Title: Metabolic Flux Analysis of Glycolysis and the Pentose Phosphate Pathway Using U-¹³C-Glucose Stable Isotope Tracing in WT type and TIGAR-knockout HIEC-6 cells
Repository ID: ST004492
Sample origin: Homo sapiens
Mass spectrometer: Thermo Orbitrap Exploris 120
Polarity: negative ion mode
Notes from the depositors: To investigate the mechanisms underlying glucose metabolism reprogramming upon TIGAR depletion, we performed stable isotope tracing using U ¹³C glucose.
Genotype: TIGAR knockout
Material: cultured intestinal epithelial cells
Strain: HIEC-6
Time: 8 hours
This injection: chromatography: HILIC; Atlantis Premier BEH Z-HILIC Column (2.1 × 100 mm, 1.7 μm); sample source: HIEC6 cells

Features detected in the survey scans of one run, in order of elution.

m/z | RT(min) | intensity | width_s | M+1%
142.973 | 3.41 | 3.7e5 | 1 | -
222.047 | 3.41 | 3.4e5 | 3 | -
837.340 | 3.42 | 2.8e5 | 5 | -
839.337 | 3.42 | 1.9e5 | 8 | -
695.998 | 3.43 | 2.2e5 | 4 | -
838.672 | 3.44 | 1.8e5 | 3 | 95
162.839 | 3.44 | 1.0e6 | 3 | -
836.009 | 3.44 | 4.1e5 | 3 | -
84.045 | 3.45 | 2.9e5 | 4 | -
100.926 | 3.46 | 4.7e5 | 7 | -
97.931 | 3.46 | 2.2e5 | 6 | -
136.863 | 3.46 | 1.8e5 | 4 | -
72.943 | 3.46 | 2.3e5 | 9 | -
836.508 | 3.46 | 1.8e5 | 1 | -
694.667 | 3.46 | 2.0e5 | 7 | -
840.003 | 3.46 | 2.0e5 | 3 | -
160.842 | 3.47 | 1.2e6 | 6 | -
178.859 | 3.47 | 2.9e5 | 2 | -
944.011 | 3.47 | 2.9e5 | 3 | -
218.103 | 3.47 | 1.9e5 | 6 | -
158.939 | 3.48 | 1.6e6 | 4 | -
116.929 | 3.48 | 1.5e6 | 3 | -
101.924 | 3.48 | 1.8e5 | 6 | -
838.006 | 3.49 | 4.4e5 | 2 | -
217.083 | 3.49 | 3.2e5 | 2 | -
202.082 | 3.49 | 2.4e5 | 2 | -
134.866 | 3.49 | 2.0e5 | 6 | -
85.004 | 3.49 | 2.6e5 | 2 | -
193.979 | 3.49 | 2.2e5 | 8 | -
838.505 | 3.49 | 1.8e5 | 6 | -
132.868 | 3.50 | 7.2e5 | 6 | -
96.970 | 3.50 | 7.0e5 | 6 | -
168.989 | 3.50 | 5.6e5 | 15 | -
136.899 | 3.50 | 2.5e5 | 4 | -
160.842 | 3.50 | 1.0e6 | 2 | -
140.976 | 3.50 | 4.0e5 | 9 | -
80.965 | 3.51 | 4.4e5 | 3 | -
288.054 | 3.51 | 3.1e5 | 5 | -
136.863 | 3.51 | 2.2e5 | 5 | -
216.965 | 3.51 | 2.0e5 | 4 | -
321.003 | 3.51 | 1.9e5 | 4 | -
148.864 | 3.51 | 1.8e5 | 7 | -
837.007 | 3.51 | 1.8e5 | 2 | -
137.892 | 3.51 | 1.8e6 | 1 | -
78.959 | 3.51 | 7.6e5 | 7 | -
142.973 | 3.51 | 3.9e5 | 7 | -
70.946 | 3.51 | 3.3e5 | 9 | -
114.056 | 3.51 | 2.2e5 | 6 | -
130.889 | 3.51 | 1.4e6 | 8 | 15
289.050 | 3.51 | 1.0e6 | 5 | -
198.954 | 3.51 | 6.9e5 | 6 | -
180.860 | 3.51 | 6.5e5 | 5 | -
276.932 | 3.51 | 6.3e5 | 4 | -
82.954 | 3.51 | 5.4e5 | 6 | -
319.007 | 3.51 | 4.8e5 | 4 | -
167.838 | 3.51 | 4.6e5 | 2 | -
165.843 | 3.51 | 4.2e5 | 3 | -
182.857 | 3.51 | 3.4e5 | 6 | -
166.984 | 3.51 | 2.2e5 | 4 | -
84.951 | 3.51 | 2.2e5 | 7 | -
694.001 | 3.51 | 1.9e5 | 7 | -
146.046 | 3.52 | 1.2e6 | 2 | -
146.867 | 3.52 | 5.2e5 | 8 | -
327.024 | 3.52 | 3.7e5 | 4 | -
182.862 | 3.52 | 3.5e5 | 5 | -
696.664 | 3.52 | 2.4e5 | 1 | -
118.042 | 3.52 | 2.3e5 | 2 | -
197.973 | 3.52 | 2.2e5 | 8 | -
87.973 | 3.52 | 2.1e5 | 8 | -
265.019 | 3.52 | 2.0e5 | 4 | -
179.857 | 3.52 | 1.8e5 | 5 | -
312.908 | 3.52 | 1.8e5 | 5 | -
160.843 | 3.52 | 8.8e5 | 2 | -
116.035 | 3.52 | 7.1e5 | 3 | -
148.053 | 3.52 | 4.7e5 | 2 | -
837.507 | 3.52 | 2.6e5 | 1 | -
129.893 | 3.52 | 2.5e5 | 4 | -
324.030 | 3.52 | 2.4e5 | 4 | -
325.027 | 3.53 | 9.0e5 | 5 | -
74.025 | 3.53 | 5.0e5 | 3 | -
98.025 | 3.53 | 2.7e5 | 5 | -
127.874 | 3.53 | 2.6e5 | 5 | -
197.958 | 3.53 | 2.2e5 | 5 | -
88.040 | 3.53 | 2.0e5 | 7 | -
275.935 | 3.53 | 1.9e5 | 4 | -
180.859 | 3.53 | 1.1e6 | 1 | -
177.860 | 3.53 | 6.1e5 | 5 | -
379.146 | 3.53 | 5.7e5 | 4 | -
114.949 | 3.53 | 4.9e5 | 4 | -
238.913 | 3.53 | 3.3e5 | 5 | -
128.871 | 3.53 | 2.5e5 | 2 | -
367.027 | 3.53 | 2.1e5 | 3 | -
156.945 | 3.53 | 2.0e5 | 4 | -
232.925 | 3.53 | 2.0e5 | 4 | -
283.030 | 3.54 | 6.1e5 | 5 | -
132.868 | 3.54 | 5.3e5 | 2 | -
165.833 | 3.54 | 5.3e5 | 4 | -
203.082 | 3.54 | 3.8e5 | 5 | -
174.828 | 3.54 | 2.3e5 | 3 | -
293.176 | 3.54 | 2.0e5 | 5 | -
607.146 | 3.54 | 1.8e5 | 4 | -
128.892 | 3.54 | 1.3e6 | 8 | -
179.860 | 3.54 | 3.5e5 | 5 | -
258.921 | 3.54 | 2.5e5 | 3 | -
180.856 | 3.54 | 2.3e5 | 6 | -
130.087 | 3.55 | 1.2e6 | 7 | -
159.939 | 3.55 | 6.4e5 | 4 | -
152.884 | 3.55 | 2.5e5 | 4 | -
114.934 | 3.55 | 1.9e5 | 4 | -
192.911 | 3.55 | 1.8e5 | 3 | -
201.071 | 3.55 | 9.1e5 | 5 | 24
178.859 | 3.55 | 7.0e5 | 6 | -
285.001 | 3.55 | 6.9e5 | 2 | -
174.861 | 3.55 | 6.5e5 | 5 | -
112.922 | 3.55 | 5.7e5 | 7 | -
144.870 | 3.55 | 5.5e5 | 4 | -
195.906 | 3.55 | 4.7e5 | 3 | -
117.929 | 3.55 | 4.4e5 | 6 | -
120.032 | 3.55 | 3.0e5 | 56 | -
155.911 | 3.55 | 2.7e5 | 3 | -
232.801 | 3.55 | 2.5e5 | 2 | -
108.902 | 3.55 | 2.3e5 | 4 | -
302.052 | 3.56 | 7.5e5 | 7 | -
240.051 | 3.56 | 6.0e5 | 4 | -
217.854 | 3.56 | 4.5e5 | 3 | -
278.981 | 3.56 | 3.2e5 | 2 | -
157.908 | 3.56 | 2.9e5 | 4 | -
201.802 | 3.56 | 2.4e5 | 5 | -
212.839 | 3.56 | 2.1e5 | 2 | -
238.796 | 3.56 | 1.8e5 | 2 | -
96.922 | 3.56 | 5.2e5 | 4 | -
283.264 | 3.56 | 3.5e5 | 12 | -
164.072 | 3.56 | 3.3e5 | 6 | -
210.842 | 3.56 | 3.3e5 | 3 | -
266.804 | 3.56 | 3.2e5 | 2 | -
208.845 | 3.56 | 3.1e5 | 1 | -
150.887 | 3.56 | 2.9e5 | 2 | -
172.832 | 3.56 | 2.2e5 | 6 | -
172.830 | 3.56 | 8.7e5 | 4 | -
268.801 | 3.56 | 6.7e5 | 2 | -
160.936 | 3.56 | 5.1e5 | 4 | -
270.798 | 3.56 | 4.2e5 | 2 | -
200.806 | 3.56 | 2.7e5 | 3 | -
280.785 | 3.56 | 2.2e5 | 2 | -
202.803 | 3.56 | 1.9e5 | 3 | -
114.920 | 3.56 | 1.9e5 | 8 | -
154.869 | 3.56 | 1.9e5 | 7 | -
234.802 | 3.57 | 5.9e5 | 2 | -
236.799 | 3.57 | 5.8e5 | 2 | -
234.799 | 3.57 | 4.0e5 | 2 | -
320.062 | 3.57 | 3.3e5 | 5 | -
233.800 | 3.57 | 3.3e5 | 2 | -
231.803 | 3.57 | 3.1e5 | 3 | -
228.804 | 3.57 | 2.9e5 | 2 | -
230.801 | 3.57 | 2.9e5 | 2 | -
236.804 | 3.57 | 2.7e5 | 3 | -
156.912 | 3.57 | 2.7e5 | 13 | -
156.866 | 3.57 | 1.8e5 | 4 | -
197.808 | 3.57 | 1.6e6 | 5 | 14
155.866 | 3.57 | 1.5e6 | 3 | -
170.833 | 3.57 | 1.2e6 | 5 | -
174.829 | 3.57 | 4.3e5 | 3 | -
118.900 | 3.57 | 2.4e5 | 3 | -
294.709 | 3.58 | 1.1e6 | 2 | -
195.811 | 3.58 | 1.1e6 | 6 | -
292.712 | 3.58 | 1.0e6 | 2 | -
116.072 | 3.58 | 7.9e5 | 13 | -
296.705 | 3.58 | 6.9e5 | 2 | -
293.710 | 3.58 | 5.0e5 | 2 | -
295.707 | 3.58 | 4.2e5 | 2 | -
297.704 | 3.58 | 2.6e5 | 1 | -
157.863 | 3.58 | 2.1e5 | 4 | -
92.034 | 3.58 | 1.5e6 | 10 | -
141.017 | 3.58 | 9.3e5 | 2 | -
234.820 | 3.58 | 7.6e5 | 2 | -
290.715 | 3.58 | 4.1e5 | 2 | -
210.931 | 3.58 | 3.0e5 | 7 | -
298.702 | 3.58 | 2.9e5 | 2 | -
291.713 | 3.58 | 2.5e5 | 2 | -
281.249 | 3.58 | 2.0e5 | 6 | 30
197.808 | 3.59 | 1.3e6 | 2 | -
236.817 | 3.59 | 2.7e5 | 2 | -
89.043 | 3.59 | 1.9e5 | 3 | -
211.929 | 3.60 | 6.4e5 | 6 | -
213.926 | 3.60 | 2.7e5 | 8 | -
114.921 | 3.60 | 2.4e5 | 9 | -
189.861 | 3.60 | 5.5e5 | 1 | -
219.845 | 3.60 | 3.0e5 | 1 | -
257.819 | 3.60 | 2.4e5 | 1 | -
255.822 | 3.60 | 2.4e5 | 1 | -
143.869 | 3.60 | 2.4e5 | 1 | -
191.859 | 3.60 | 1.8e5 | 2 | -
74.024 | 3.60 | 4.3e5 | 4 | -
190.859 | 3.60 | 4.1e5 | 1 | -
144.866 | 3.60 | 4.1e5 | 1 | -
146.863 | 3.60 | 3.5e5 | 1 | -
192.856 | 3.60 | 2.6e5 | 1 | -
92.928 | 3.61 | 1.0e6 | 1 | -
94.925 | 3.61 | 7.8e5 | 1 | -
217.003 | 3.61 | 7.3e5 | 9 | -
168.836 | 3.61 | 6.7e5 | 4 | -
187.885 | 3.61 | 2.5e5 | 3 | -
209.155 | 3.61 | 2.2e5 | 9 | -
108.902 | 3.61 | 6.2e5 | 1 | -
285.002 | 3.61 | 5.1e5 | 1 | -
110.899 | 3.61 | 3.7e5 | 2 | -
118.041 | 3.62 | 6.9e5 | 2 | -
132.946 | 3.62 | 6.6e5 | 1 | -
105.038 | 3.62 | 4.8e5 | 1 | -
98.949 | 3.62 | 4.4e5 | 2 | -
116.972 | 3.62 | 4.1e5 | 1 | -
82.954 | 3.62 | 2.5e5 | 2 | -
149.055 | 3.62 | 2.0e5 | 1 | -
367.105 | 3.62 | 1.5e6 | 1 | 13
158.939 | 3.62 | 1.4e6 | 2 | -
123.048 | 3.62 | 8.1e5 | 1 | -
378.142 | 3.62 | 6.8e5 | 1 | -
220.050 | 3.62 | 5.5e5 | 1 | -
366.109 | 3.62 | 4.4e5 | 1 | -
372.122 | 3.62 | 2.7e5 | 1 | -
222.047 | 3.62 | 2.2e5 | 2 | -
377.146 | 3.62 | 1.8e5 | 1 | -
179.056 | 3.63 | 1.0e6 | 2 | 8
317.118 | 3.63 | 7.5e5 | 1 | -
191.984 | 3.63 | 5.7e5 | 6 | -
395.105 | 3.63 | 5.4e5 | 1 | -
389.085 | 3.63 | 4.8e5 | 1 | -
112.986 | 3.63 | 3.9e5 | 2 | -
313.104 | 3.63 | 3.7e5 | 1 | -
75.009 | 3.63 | 2.8e5 | 2 | -
83.025 | 3.63 | 2.0e5 | 4 | -
316.121 | 3.63 | 2.0e5 | 1 | -
85.004 | 3.63 | 5.0e5 | 9 | -
311.098 | 3.63 | 3.4e5 | 1 | -
455.163 | 3.63 | 2.1e5 | 1 | -
87.009 | 3.64 | 2.0e5 | 4 | -
85.029 | 3.64 | 7.4e5 | 1 | 9
119.035 | 3.64 | 4.6e5 | 4 | -
90.019 | 3.64 | 4.1e5 | 4 | -
183.061 | 3.64 | 2.5e5 | 2 | -
105.038 | 3.65 | 1.6e6 | 2 | -
71.014 | 3.65 | 1.3e6 | 2 | 6
113.024 | 3.65 | 1.3e6 | 2 | 7
123.048 | 3.65 | 1.1e6 | 2 | -
101.024 | 3.65 | 6.5e5 | 4 | 10
136.052 | 3.65 | 3.9e5 | 3 | -
76.040 | 3.65 | 3.6e5 | 3 | -
100.031 | 3.65 | 3.1e5 | 4 | -
73.029 | 3.65 | 3.0e5 | 6 | -
269.079 | 3.65 | 2.7e5 | 3 | -
167.066 | 3.65 | 8.4e5 | 4 | -
149.055 | 3.65 | 5.3e5 | 3 | -
112.922 | 3.65 | 2.8e5 | 5 | -
143.035 | 3.65 | 2.0e5 | 4 | -
161.046 | 3.65 | 3.5e5 | 4 | -
116.072 | 3.66 | 4.0e5 | 15 | -
105.038 | 3.66 | 1.3e6 | 2 | -
191.984 | 3.66 | 5.1e5 | 1 | -
130.087 | 3.67 | 6.9e5 | 5 | -
132.946 | 3.68 | 9.9e5 | 4 | -
113.024 | 3.68 | 7.9e5 | 2 | -
71.014 | 3.69 | 6.7e5 | 2 | -
156.986 | 3.69 | 2.0e5 | 1 | -
157.994 | 3.70 | 1.7e6 | 2 | 19
236.971 | 3.70 | 1.4e6 | 9 | -
526.852 | 3.70 | 2.6e5 | 5 | -
784.788 | 3.71 | 8.0e5 | 6 | 19
588.834 | 3.71 | 6.5e5 | 7 | 14
168.989 | 3.71 | 4.1e5 | 7 | -
622.831 | 3.71 | 4.0e5 | 5 | 15
728.879 | 3.71 | 3.8e5 | 5 | -
506.888 | 3.71 | 2.9e5 | 5 | -
722.806 | 3.71 | 2.6e5 | 6 | 18
1040.782 | 3.71 | 1.8e5 | 2 | 26
490.857 | 3.71 | 1.8e5 | 8 | -
725.859 | 3.71 | 1.8e5 | 4 | 51
529.905 | 3.71 | 1.3e6 | 5 | 23
132.946 | 3.71 | 1.2e6 | 4 | 3
431.928 | 3.71 | 1.2e6 | 6 | 8
333.951 | 3.71 | 1.0e6 | 7 | 8
328.900 | 3.71 | 8.5e5 | 6 | -
940.807 | 3.71 | 6.1e5 | 3 | 26
332.953 | 3.71 | 5.8e5 | 6 | -
884.763 | 3.71 | 4.5e5 | 5 | -
310.934 | 3.71 | 4.5e5 | 5 | -
330.898 | 3.71 | 4.1e5 | 6 | 11
408.911 | 3.71 | 4.0e5 | 5 | -
650.872 | 3.71 | 3.8e5 | 4 | 21
524.854 | 3.71 | 3.3e5 | 7 | -
454.918 | 3.71 | 3.2e5 | 3 | -
748.849 | 3.71 | 2.9e5 | 4 | 20
720.809 | 3.71 | 2.8e5 | 6 | -
230.923 | 3.71 | 2.8e5 | 4 | -
356.941 | 3.71 | 2.6e5 | 4 | -
71.875 | 3.71 | 2.4e5 | 4 | -
820.783 | 3.71 | 2.4e5 | 4 | 29
1038.783 | 3.71 | 2.3e5 | 3 | -
826.856 | 3.71 | 2.3e5 | 5 | 28
818.786 | 3.71 | 2.3e5 | 5 | -
334.948 | 3.71 | 2.0e5 | 7 | -
842.830 | 3.72 | 1.5e6 | 3 | 18
434.948 | 3.72 | 1.2e6 | 6 | 11
532.925 | 3.72 | 6.0e5 | 6 | 19
89.024 | 3.72 | 5.4e5 | 2 | -
528.907 | 3.72 | 4.8e5 | 6 | -
552.894 | 3.72 | 2.9e5 | 3 | -
604.865 | 3.72 | 2.5e5 | 7 | 20
846.826 | 3.72 | 2.2e5 | 4 | 30
142.975 | 3.72 | 2.1e5 | 6 | -
730.877 | 3.72 | 2.0e5 | 5 | -
686.811 | 3.72 | 8.6e5 | 7 | 17
630.902 | 3.72 | 6.1e5 | 5 | 16
426.877 | 3.72 | 5.8e5 | 6 | 11
786.786 | 3.72 | 5.1e5 | 6 | 18
980.742 | 3.72 | 3.8e5 | 4 | 35
336.971 | 3.73 | 1.5e6 | 6 | 12
882.765 | 3.73 | 6.4e5 | 5 | 25
590.832 | 3.73 | 2.6e5 | 6 | -
430.930 | 3.73 | 3.6e5 | 6 | -
436.946 | 3.73 | 2.2e5 | 6 | -
201.026 | 3.74 | 6.4e5 | 12 | 12
191.984 | 3.74 | 5.8e5 | 5 | 8
338.969 | 3.74 | 2.5e5 | 5 | -
238.994 | 3.75 | 8.6e5 | 7 | -
215.034 | 3.75 | 8.2e5 | 2 | -
670.837 | 3.76 | 1.9e5 | 6 | 16
768.814 | 3.76 | 1.8e5 | 6 | 18
148.007 | 3.76 | 2.8e5 | 2 | -
92.034 | 3.77 | 7.8e5 | 7 | -
89.024 | 3.77 | 7.0e5 | 3 | -
191.984 | 3.77 | 6.4e5 | 2 | -
119.017 | 3.77 | 4.9e5 | 2 | -
118.051 | 3.77 | 2.2e5 | 3 | -
112.986 | 3.77 | 2.0e5 | 4 | -
195.044 | 3.77 | 1.9e5 | 3 | -
221.031 | 3.77 | 8.5e5 | 2 | 6
208.119 | 3.77 | 4.6e5 | 2 | 8
209.155 | 3.77 | 2.7e5 | 5 | -
211.082 | 3.78 | 2.8e5 | 2 | -
298.130 | 3.78 | 2.0e5 | 5 | 16
201.025 | 3.79 | 7.0e5 | 5 | -
83.025 | 3.80 | 1.9e5 | 6 | -
98.949 | 3.80 | 3.7e5 | 3 | -
130.087 | 3.81 | 4.3e5 | 1 | -
168.989 | 3.82 | 3.9e5 | 1 | -
134.895 | 3.82 | 3.0e5 | 2 | -
154.947 | 3.82 | 2.2e5 | 4 | -
236.953 | 3.83 | 3.0e5 | 5 | -
114.949 | 3.83 | 2.3e5 | 5 | -
191.984 | 3.84 | 6.6e5 | 4 | -
134.895 | 3.84 | 7.1e5 | 1 | -
168.989 | 3.84 | 3.9e5 | 2 | -
136.892 | 3.85 | 3.3e5 | 1 | -
190.986 | 3.85 | 2.8e5 | 19 | -
163.840 | 3.85 | 2.2e5 | 3 | -
160.936 | 3.85 | 3.3e5 | 1 | -
117.929 | 3.87 | 4.5e5 | 6 | -
168.989 | 3.87 | 3.9e5 | 1 | -
165.837 | 3.88 | 3.1e5 | 4 | -
195.906 | 3.88 | 3.1e5 | 4 | -
114.949 | 3.88 | 2.5e5 | 1 | -
108.029 | 3.88 | 3.5e5 | 2 | -
136.892 | 3.88 | 1.4e6 | 2 | -
275.054 | 3.88 | 2.1e5 | 2 | -
239.077 | 3.88 | 2.1e5 | 2 | -
295.050 | 3.89 | 1.0e6 | 2 | 10
338.043 | 3.89 | 1.0e6 | 2 | 6
311.024 | 3.89 | 8.3e5 | 2 | 9
173.057 | 3.89 | 4.9e5 | 3 | -
165.051 | 3.89 | 3.1e5 | 1 | -
242.044 | 3.89 | 2.7e5 | 1 | -
256.094 | 3.89 | 2.5e5 | 2 | -
275.047 | 3.89 | 1.9e5 | 4 | -
335.069 | 3.89 | 1.7e6 | 5 | 13
327.131 | 3.89 | 1.6e6 | 2 | 14
451.009 | 3.89 | 2.2e5 | 5 | -
565.230 | 3.90 | 1.7e6 | 2 | 25
163.840 | 3.90 | 1.4e6 | 3 | -
477.176 | 3.90 | 1.1e6 | 4 | 19
130.087 | 3.90 | 5.0e5 | 14 | -
452.007 | 3.90 | 3.0e5 | 5 | -
485.203 | 3.90 | 5.7e5 | 4 | -
170.833 | 3.90 | 5.0e5 | 2 | -
595.149 | 3.90 | 3.6e5 | 4 | -
209.155 | 3.90 | 3.1e5 | 8 | 20
515.142 | 3.91 | 1.5e6 | 4 | 18
216.854 | 3.91 | 5.7e5 | 4 | -
218.958 | 3.91 | 2.8e5 | 26 | -
569.066 | 3.91 | 1.9e5 | 4 | -
165.051 | 3.91 | 1.2e6 | 2 | -
255.233 | 3.91 | 7.1e5 | 31 | -
789.200 | 3.91 | 6.6e5 | 3 | 35
235.979 | 3.91 | 2.7e5 | 27 | -
335.022 | 3.91 | 2.5e5 | 3 | -
741.194 | 3.91 | 1.8e5 | 2 | -
447.176 | 3.92 | 1.6e6 | 2 | 14
238.088 | 3.92 | 1.3e6 | 3 | -
773.227 | 3.92 | 8.3e5 | 3 | 32
79.956 | 3.92 | 8.2e5 | 3 | -
331.983 | 3.92 | 7.7e5 | 3 | -
